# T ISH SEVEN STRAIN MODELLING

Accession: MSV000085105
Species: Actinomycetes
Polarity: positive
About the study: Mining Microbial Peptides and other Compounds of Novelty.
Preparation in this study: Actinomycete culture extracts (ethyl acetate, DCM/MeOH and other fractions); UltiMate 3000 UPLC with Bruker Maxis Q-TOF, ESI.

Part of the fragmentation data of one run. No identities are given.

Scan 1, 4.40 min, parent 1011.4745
strong (>30%): 229.1525
medium (5-30%): 1011.4733 1005.4584 1005.1652 1000.4932 1000.1406 999.7944 999.4615 426.2723 386.1591 357.2450 298.2139 281.1472 133.0606

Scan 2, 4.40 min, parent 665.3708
strong (>30%): 665.3702
medium (5-30%): 663.3649 662.4103 632.3431 622.0328 602.0211 548.9624 540.0475 339.1417 310.8097 244.1301 230.1443 224.0733 158.9174

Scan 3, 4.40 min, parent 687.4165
strong (>30%): 229.1424
medium (5-30%): 317.2003 273.1724 230.1476 211.1345
weak (<5%): 255.1582 203.1237 199.1303 133.0884 97.1006

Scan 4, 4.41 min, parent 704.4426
strong (>30%): 229.1415
medium (5-30%): 644.0110 361.2211 318.1974 317.1931 304.2354 273.1685 255.1611 230.1455 212.1395 133.0855
weak (<5%): 701.4017 265.1653 202.1982

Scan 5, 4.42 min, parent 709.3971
strong (>30%): 709.3988
medium (5-30%): 707.3983 531.2249 429.0041 381.0732
weak (<5%): 633.1982 295.9279 291.1103 277.1468 225.0525 220.0627 208.1025 170.1014 124.1140

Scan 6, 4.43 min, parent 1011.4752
strong (>30%): 229.1543
medium (5-30%): 1011.4719 999.8224 984.1268 936.4550 539.3555 452.2624 426.2637 386.1725 357.2350 230.1599 202.0813 198.1247 133.0575

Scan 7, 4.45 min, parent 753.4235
strong (>30%): 753.4247
medium (5-30%): 751.3958 750.4601 691.3870 633.6237 350.2648 324.1556 317.1133 229.1543 209.1243 191.0336 185.0395 177.1067 138.0380

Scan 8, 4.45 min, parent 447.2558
strong (>30%): 447.2556
medium (5-30%): 429.2680 407.0032 365.1529 341.2392 331.1780 321.1353 270.1018 249.0767 225.1703 185.0378 167.0297 144.0816 128.9383

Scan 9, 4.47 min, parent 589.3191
strong (>30%): 589.3201
medium (5-30%): 587.3148 569.3034 509.2504 430.1254 416.8868 332.1966 263.1302 249.0314 188.0674 187.0621 177.1074 171.0664 98.0596

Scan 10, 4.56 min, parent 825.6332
strong (>30%): 281.1512 202.0824
medium (5-30%): 495.2313 464.2694 394.2331 386.1642 313.1262 299.1585 282.1578 266.1494 254.1564 197.1301 136.0739 129.1015

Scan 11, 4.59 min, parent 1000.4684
strong (>30%): 229.1571
medium (5-30%): 994.4417 970.1376 933.2833 846.2538 841.8607 358.2576 357.2418 336.1547 281.1454 231.1627 230.1550 133.0604 129.1016

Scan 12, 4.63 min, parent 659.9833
strong (>30%): 657.3649 602.0203 600.3271 400.1402 386.1241 374.8981 322.2518 321.2458 225.0524 219.1332 213.1485 201.1188 144.1106 143.1059

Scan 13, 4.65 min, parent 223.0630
strong (>30%): 209.0114 207.0332 191.0003 169.0347
medium (5-30%): 221.1618 210.0075 191.9989 189.0452 178.0396 172.0152 155.0152 150.0275 149.0276 123.0980

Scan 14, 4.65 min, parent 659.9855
strong (>30%): 581.9941 321.2421 273.0799 261.1173 259.1033 239.1654 231.1703 215.1485 213.1478 197.1305 194.1541 133.0912 130.9989 119.0471

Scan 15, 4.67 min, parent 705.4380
strong (>30%): 705.4385
medium (5-30%): 703.4275 644.0156
weak (<5%): 703.3835 646.0066 645.0161 537.3173 384.1458 227.0100 211.1425 186.1708 133.0842 132.0679 117.9903

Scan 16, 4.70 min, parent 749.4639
strong (>30%): 749.4655
medium (5-30%): 747.4519 705.9811 622.0280 321.2389 281.1516 229.1552 129.0491 124.1100 115.0863
weak (<5%): 557.0552 172.1520 136.0743 128.0778

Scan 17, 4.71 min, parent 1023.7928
strong (>30%): 419.1948 265.1171 252.1351 229.1545
medium (5-30%): 1017.8331 925.3553 502.2342 420.1947 365.1998 337.1758 336.1516 230.1536 175.0358 152.0713

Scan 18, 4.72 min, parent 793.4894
strong (>30%): 793.4878
medium (5-30%): 791.4585 389.1317 266.1202 252.1327 248.0925 206.1514 203.1121 193.1005 159.0914 142.0685 136.0786 133.0596 115.0873

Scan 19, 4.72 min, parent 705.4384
strong (>30%): 705.4401
medium (5-30%): 703.4200 703.3143 644.0016 310.1188 308.1629 281.1505 244.1208 229.1852 171.1438 156.0656 133.0586
weak (<5%): 645.0217 126.1295

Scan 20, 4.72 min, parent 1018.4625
strong (>30%): 502.2245 420.1976 419.1941 265.1173 252.1329 229.1572
medium (5-30%): 1016.7441 884.1991 407.1789 336.1500 266.1208 253.1262 188.0950 185.0924

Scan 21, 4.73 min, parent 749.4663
strong (>30%): 749.4615
medium (5-30%): 747.4476 715.3531 622.0297 378.2174 336.2416 281.1569 229.1503 199.1320 197.1193 183.1471 169.0605 120.0786 112.1201

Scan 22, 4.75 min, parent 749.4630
strong (>30%): 749.4718
medium (5-30%): 747.4496 747.3645 622.0334 467.1786 441.9801 414.1767 321.2418 281.1557 244.1224 229.1553 226.1221 207.0132 113.1082

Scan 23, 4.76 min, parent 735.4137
strong (>30%): 735.4164
medium (5-30%): 622.0349 335.1122 244.1288 229.1524 114.0914
weak (<5%): 526.2958 319.1887 299.1772 269.1287 219.1137 185.1680 175.1507 137.0618

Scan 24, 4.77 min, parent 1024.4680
strong (>30%): 419.1951 265.1197 252.1341
medium (5-30%): 986.4525 502.2292 501.2372 421.1963 420.1940 350.1573 336.1529 266.1191 237.1333 229.1544 188.0942

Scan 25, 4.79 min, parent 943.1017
strong (>30%): 281.1543 229.1535
medium (5-30%): 718.3194 495.2240 463.2525 426.2740 418.1419 394.2350 357.2403 343.1808 313.1281 230.1564 202.0803 185.0944

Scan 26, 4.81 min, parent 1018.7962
strong (>30%): 420.1959 419.1907 265.1179 252.1361
medium (5-30%): 503.2295 502.2288 336.1568 308.1577 266.1191 254.1462 253.1356 229.1546 171.0783
weak (<5%): 145.0972

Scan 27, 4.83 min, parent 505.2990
strong (>30%): 505.2964
medium (5-30%): 503.2770 399.1469 349.1941 281.2050 269.1741 203.1249 199.1342 184.1285 183.1065 161.0762 155.0650 131.0825 124.0825

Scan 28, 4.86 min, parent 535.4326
strong (>30%): 240.2330
medium (5-30%): 535.4310 390.2533 306.1208 296.2035 273.0413 265.1450 242.2388 241.2332 231.1663 227.1661 226.1165 136.0704 130.0876

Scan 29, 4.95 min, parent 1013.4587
strong (>30%): 419.1942 265.1180 252.1329
medium (5-30%): 612.2197 503.2294 502.2285 420.1996 336.1568 267.1227 266.1207 229.1562 188.0905
weak (<5%): 237.1228 113.0713

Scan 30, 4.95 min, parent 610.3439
strong (>30%): 244.1285
medium (5-30%): 607.3044 545.3033 343.1953 265.1190 245.1315 240.2382 231.0959 227.1038 226.1169 147.0731 136.0753 115.0867 100.0794

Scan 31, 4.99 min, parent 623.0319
strong (>30%): 623.0311 558.0169 540.0056 477.9887
medium (5-30%): 541.0074 475.9941 457.9839 455.9868 415.9722 413.9748 393.9693 351.9598 331.9528 289.9424

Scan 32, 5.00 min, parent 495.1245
strong (>30%): 495.1272
medium (5-30%): 347.1104
weak (<5%): 404.9806 348.1111 312.9610 290.1735 276.2064 224.0833 202.1120 185.1382 140.0636 120.0851 102.0584 100.0759

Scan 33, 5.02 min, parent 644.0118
strong (>30%): 644.0093 227.1187 187.1092 136.0755
medium (5-30%): 641.3211 602.0356 504.2328 324.1243 321.2226 277.1003 226.1178 175.1176 116.0753 100.0725

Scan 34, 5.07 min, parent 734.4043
strong (>30%): 732.4666 731.4498 520.2765 503.2606 370.2622 321.2406 295.1636 226.1181 136.0740 115.0856
medium (5-30%): 579.2783 296.1707 281.1501 198.1227

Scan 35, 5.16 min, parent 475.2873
strong (>30%): 475.2864
medium (5-30%): 323.2666 311.1974
weak (<5%): 473.2584 440.1370 377.0548 349.1797 302.1417 171.1126 164.1531 144.0765 139.1124 135.1154 100.0771

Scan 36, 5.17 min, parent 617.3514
strong (>30%): 244.1284
medium (5-30%): 607.3098 540.0078 376.1465 245.1307 227.1030 226.1193 147.0758 115.0855
weak (<5%): 394.1596 384.2686 265.1261 254.2474 198.1219

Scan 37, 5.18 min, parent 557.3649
strong (>30%): 557.3646 171.1368
medium (5-30%): 226.1193
weak (<5%): 389.1824 344.1568 323.2557 284.1555 198.1252 177.1047 172.1405 136.0753 127.1083 115.0855 102.0546

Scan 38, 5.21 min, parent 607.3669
strong (>30%): 607.3640 323.2575
medium (5-30%): 324.2619 136.0742 100.0757
weak (<5%): 226.1219 171.1499 153.1254 147.1122 133.0859 109.1009

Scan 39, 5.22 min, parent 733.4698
strong (>30%): 733.4691
medium (5-30%): 323.2565
weak (<5%): 731.4661 389.1724 325.2637 324.2604 281.1497 226.1211 171.1371 136.0734 115.0861

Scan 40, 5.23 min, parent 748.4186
strong (>30%): 607.3074 520.2756 295.1651 226.1179 136.0751
medium (5-30%): 521.2822 389.1817 370.2555 309.1783 296.1652 244.1308 227.1253 198.1241 115.0858

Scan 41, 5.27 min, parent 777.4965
strong (>30%): 777.4944
medium (5-30%): 323.2577
weak (<5%): 775.4790 463.2452 325.2615 324.2601 309.1733 305.2450 295.1641 279.2331 244.1284 226.1165 136.0753 102.0552

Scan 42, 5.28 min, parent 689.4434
strong (>30%): 689.4431 687.4311
medium (5-30%): 324.2585 323.2601 244.1281 243.1454 231.0959 227.1151 226.1190 198.1225 146.1193 136.0754
weak (<5%): 686.4019 229.1157

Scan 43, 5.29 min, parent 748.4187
strong (>30%): 607.3095 520.2768 506.2649 295.1655 226.1188 136.0752 115.0862
medium (5-30%): 534.2911 521.2769 503.2510 370.2600 309.1808 281.1495 244.1304

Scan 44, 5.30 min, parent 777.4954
strong (>30%): 777.4941 775.4778
medium (5-30%): 666.3853 520.2787 389.1846 323.2579 244.1281 226.1208 198.1227 187.1053 136.0750 133.1028 115.0844 114.1047

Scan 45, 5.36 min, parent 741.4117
strong (>30%): 579.2779 506.2644 295.1672 281.1486 226.1180 136.0749 115.0855
medium (5-30%): 577.2956 520.2789 507.2660 489.2360 465.2009 398.2873 244.1283

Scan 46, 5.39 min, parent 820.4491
strong (>30%): 309.1814 295.1660 226.1183 136.0737
medium (5-30%): 607.3111 520.2768 506.2588 505.2815 305.2439 292.8934 244.1278 198.1230 115.0845 102.0546

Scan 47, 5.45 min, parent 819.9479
strong (>30%): 226.1178 136.0760
medium (5-30%): 520.2797 519.2881 503.2496 398.2876 389.1808 323.2561 309.1783 295.1648 244.1271 227.1226 198.1244 115.0860

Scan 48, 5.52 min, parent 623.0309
strong (>30%): 623.0321 558.0158 540.0060 477.9899
medium (5-30%): 541.0101 475.9931 455.9876 415.9747 413.9780 393.9699 353.9539 351.9585 331.9543 136.0751

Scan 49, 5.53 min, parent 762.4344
strong (>30%): 607.3083 534.2911 520.2757 295.1650 226.1181 136.0750
medium (5-30%): 608.3154 535.2955 521.2798 503.2496 398.2889 389.1831 309.1813 115.0855

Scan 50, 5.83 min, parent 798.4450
strong (>30%): 534.2943 309.1802 226.1182 173.0895 146.1161 136.0746
medium (5-30%): 535.2942 520.2770 517.2686 398.2884 389.1812 310.1813 198.1228 115.0867

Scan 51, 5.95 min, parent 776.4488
strong (>30%): 607.3116 535.2944 534.2911 389.1827 309.1816 226.1187 146.1170 136.0754
medium (5-30%): 520.2751 517.2662 412.3038 310.1804 198.1243 115.0867

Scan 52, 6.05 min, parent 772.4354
strong (>30%): 398.2859 268.2630 226.1169 136.0753 115.0848 102.0550
medium (5-30%): 772.4303 534.2864 520.2773 370.2928 309.1773 227.1202 198.1244 146.1152

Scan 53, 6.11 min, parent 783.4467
strong (>30%): 534.2927 309.1812 226.1185 146.1168 136.0753
medium (5-30%): 607.3088 535.2948 517.2604 398.2895 389.1839 370.2945 310.1808 115.0847 102.0550

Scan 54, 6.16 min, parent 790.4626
strong (>30%): 576.3364 351.2240 226.1179 188.1640
medium (5-30%): 607.3093 577.3395 559.3112 398.2887 389.1805 370.2958 268.2614 198.1214 136.0754 115.0845

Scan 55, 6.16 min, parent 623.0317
strong (>30%): 623.0311 558.0168 540.0057 477.9888
medium (5-30%): 541.0083 475.9930 457.9835 455.9869 415.9694 413.9752 393.9711 353.9561 351.9588 331.9554

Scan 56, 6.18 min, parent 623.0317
strong (>30%): 623.0308 558.0161 540.0054 477.9882
medium (5-30%): 541.0078 475.9918 457.9830 455.9873 415.9729 413.9745 393.9684 351.9590 331.9520 289.9428

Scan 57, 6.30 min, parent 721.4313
strong (>30%): 718.4811 717.4805 307.2628 226.1177 115.0844
medium (5-30%): 719.4888 398.2884 384.2720 370.2933 339.2043 309.1794 308.2674 254.2461 231.0964

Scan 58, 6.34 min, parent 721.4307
strong (>30%): 718.4768 307.2629 226.1163
medium (5-30%): 719.4768 717.4735 398.2887 351.2864 339.2054 308.2646 231.0946 198.1212 136.0752 133.0849 115.0849

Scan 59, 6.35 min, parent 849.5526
strong (>30%): 849.5528 226.1188
medium (5-30%): 534.2944 389.1841 309.1780 198.1253 136.0740 115.0864
weak (<5%): 847.9804 308.2663 307.2604 295.1680 227.1213 133.0868

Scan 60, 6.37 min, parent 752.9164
strong (>30%): 398.2908 370.2948 307.2625 268.2625 226.1189 102.0545
medium (5-30%): 399.2928 389.1782 382.2956 371.2976 269.2669 198.1209 136.0751 115.0849

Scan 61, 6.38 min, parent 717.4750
strong (>30%): 717.4760
weak (<5%): 715.4529 389.1797 308.2664 307.2629 264.1320 245.1858 226.1203 198.1216 185.1615 146.0603 136.0748 120.0759 115.0866

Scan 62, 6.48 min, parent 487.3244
strong (>30%): 487.3225
medium (5-30%): 485.3438 323.2562 227.1989 226.1206 161.1359
weak (<5%): 485.3061 466.2019 287.1526 243.1588 231.1013 201.0694 147.0769 111.0385

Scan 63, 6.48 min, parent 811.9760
strong (>30%): 226.1172
medium (5-30%): 586.3810 534.2943 520.2723 389.1780 382.2981 361.1831 331.1620 247.1098 227.1250 198.1236 177.0987 136.0752 115.0846

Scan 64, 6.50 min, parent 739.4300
strong (>30%): 323.2573
medium (5-30%): 739.4324 504.2881 370.2946 368.2775 324.2673 268.2638 227.1213 226.1186 199.1310 183.1494 136.0759 115.0865 102.0573

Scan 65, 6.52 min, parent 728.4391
strong (>30%): 398.2903 226.1173 115.0848 102.0547
medium (5-30%): 399.2923 370.2937 339.2010 330.1655 268.2645 244.1284 231.0968 227.1218 199.1288 198.1249

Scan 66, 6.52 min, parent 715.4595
strong (>30%): 715.4578
weak (<5%): 713.4409 389.1801 325.2629 324.2587 323.2566 310.2863 244.1320 231.0931 226.1198 214.1502 177.1088 173.1355 136.0740

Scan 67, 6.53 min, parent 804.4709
strong (>30%): 226.1177
medium (5-30%): 534.2814 502.2608 390.1848 389.1834 382.2932 227.1205 198.1216 157.0621 146.1160 136.0763 115.0845
weak (<5%): 398.2851 101.0698

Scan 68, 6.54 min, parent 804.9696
strong (>30%): 226.1180
medium (5-30%): 804.9783 534.2886 398.2848 389.1797 382.2954 361.1852 247.1078 244.1342 227.1207 198.1233 136.0754 115.0855 102.0527

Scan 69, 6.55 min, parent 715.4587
strong (>30%): 715.4559
medium (5-30%): 309.2774 226.1166 198.1255
weak (<5%): 419.2262 365.1546 301.1529 161.1314 146.1225 144.0652 143.1365 136.0708 133.0833 111.1108

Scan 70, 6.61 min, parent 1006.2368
strong (>30%): 1004.5821 607.3046 534.2911 520.2718 512.3730 309.1834 295.1647 244.1306 226.1178 136.0747
medium (5-30%): 521.2792 398.2923 389.1800 115.0886

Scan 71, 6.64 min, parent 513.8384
strong (>30%): 342.2266 245.1860 229.1166 227.1769 212.2020 201.1236 199.1786 148.0602 130.0483 102.0534
medium (5-30%): 455.3086 441.2718 314.2318 132.1020

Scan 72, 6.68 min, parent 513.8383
strong (>30%): 342.2262 328.1866 227.1760 201.1235 199.1784 102.0544
medium (5-30%): 455.3124 442.2733 441.2666 343.2290 314.2280 213.1610 212.1998 132.1016

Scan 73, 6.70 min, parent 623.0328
strong (>30%): 623.0320 540.0063 477.9869
medium (5-30%): 558.0179 541.0089 475.9946 457.9838 455.9880 415.9734 413.9748 393.9696 351.9598 331.9531 289.9422

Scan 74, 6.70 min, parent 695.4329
strong (>30%): 695.4344 693.4746
weak (<5%): 325.2689 305.2405 226.1153 136.0752

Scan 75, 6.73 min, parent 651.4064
strong (>30%): 651.4068 649.4526
weak (<5%): 325.2753 304.2319 226.1160 185.1774 136.0773 97.0970

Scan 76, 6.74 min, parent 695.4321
strong (>30%): 695.4331 325.2739
medium (5-30%): 693.4714 326.2787 309.2740 226.1162 141.1278 136.0741 133.0871 114.0968
weak (<5%): 471.2162 253.1819 245.2280 202.0924

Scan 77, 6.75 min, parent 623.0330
strong (>30%): 623.0316 558.0155 540.0061 477.9900
medium (5-30%): 620.4400 541.0086 475.9919 455.9880 415.9731 413.9766 393.9709 351.9615 331.9529 289.9442

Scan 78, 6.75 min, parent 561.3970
strong (>30%): 561.3973
medium (5-30%): 303.2313
weak (<5%): 559.3784 325.2713 304.2375 287.1452 283.1743 231.0944 226.1201 213.1610 187.1461 169.0914 136.0724 125.0931

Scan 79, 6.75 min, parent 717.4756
strong (>30%): 717.4763
medium (5-30%): 226.1167 136.0771
weak (<5%): 715.4597 339.2104 330.1699 325.2727 323.2498 303.2362 244.1274 231.0947 199.1317 146.1143 129.0639

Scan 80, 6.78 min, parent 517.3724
strong (>30%): 517.3693
medium (5-30%): 515.3610 514.3438 364.0940 325.2660 321.2383 244.2108 229.1239 201.1314 191.1883 148.0554 145.0979 140.0683 121.1008

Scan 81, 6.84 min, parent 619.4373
strong (>30%): 619.4379 558.0176 540.0053 477.9906
medium (5-30%): 541.0071 475.9918 455.9886 415.9727 413.9784 393.9695 353.9507 351.9605 331.9532 289.9449

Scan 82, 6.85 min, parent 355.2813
strong (>30%): 355.2814
medium (5-30%): 243.1150 185.0968 139.0700
weak (<5%): 301.0896 261.2182 215.1279 200.1335 192.0996 187.1130 182.9770 105.0681 96.0864

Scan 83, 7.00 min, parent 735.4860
strong (>30%): 735.4841
weak (<5%): 733.4960 382.2911 347.2690 323.2601 322.2473 321.2452 303.2430 256.2333 255.2280 226.1158 202.1749 153.1007 136.0786

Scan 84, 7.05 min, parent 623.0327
strong (>30%): 623.0355 540.0079 477.9903
medium (5-30%): 558.0192 541.0130 475.9946 455.9866 415.9746 413.9786 393.9711 351.9634 331.9536 289.9431 255.2327

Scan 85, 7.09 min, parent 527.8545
strong (>30%): 483.3431 441.2703 370.2585 328.1880 229.1177 227.1752 201.1234 199.1800 148.0596 102.0546
medium (5-30%): 342.2643 342.2023 240.2324 132.1009

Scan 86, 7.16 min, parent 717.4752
strong (>30%): 717.4732
weak (<5%): 323.1787 306.2529 303.2020 285.9944 283.2490 282.2495 281.2473 201.1611 198.1214 197.1361 149.0926 125.0969 101.0592

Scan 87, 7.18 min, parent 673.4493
strong (>30%): 673.4484
weak (<5%): 671.5704 671.4316 486.3108 419.2216 305.2486 290.1862 283.2545 282.2507 248.1105 229.1511 227.1316 198.1199 111.1029

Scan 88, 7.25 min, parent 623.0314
strong (>30%): 623.0299 558.0160 540.0059 477.9884
medium (5-30%): 541.0090 475.9953 455.9860 415.9737 413.9746 393.9699 351.9595 331.9530 289.9424 281.2466

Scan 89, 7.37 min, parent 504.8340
strong (>30%): 342.2263 328.1863 324.2155 245.1842 229.1155 227.1746 201.1236 199.1789 195.1728
medium (5-30%): 441.2698 342.2018 296.2218 213.1599 200.1776

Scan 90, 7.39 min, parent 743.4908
strong (>30%): 743.4914
weak (<5%): 333.1987 309.2729 308.2657 307.2614 226.1208 203.1010 202.1695 199.1344 198.1241 161.0772 136.0739 133.0841 109.0988

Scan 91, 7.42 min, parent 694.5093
strong (>30%): 307.2617
medium (5-30%): 692.4980 691.4943 308.2648 177.1147
weak (<5%): 237.1819 133.0915
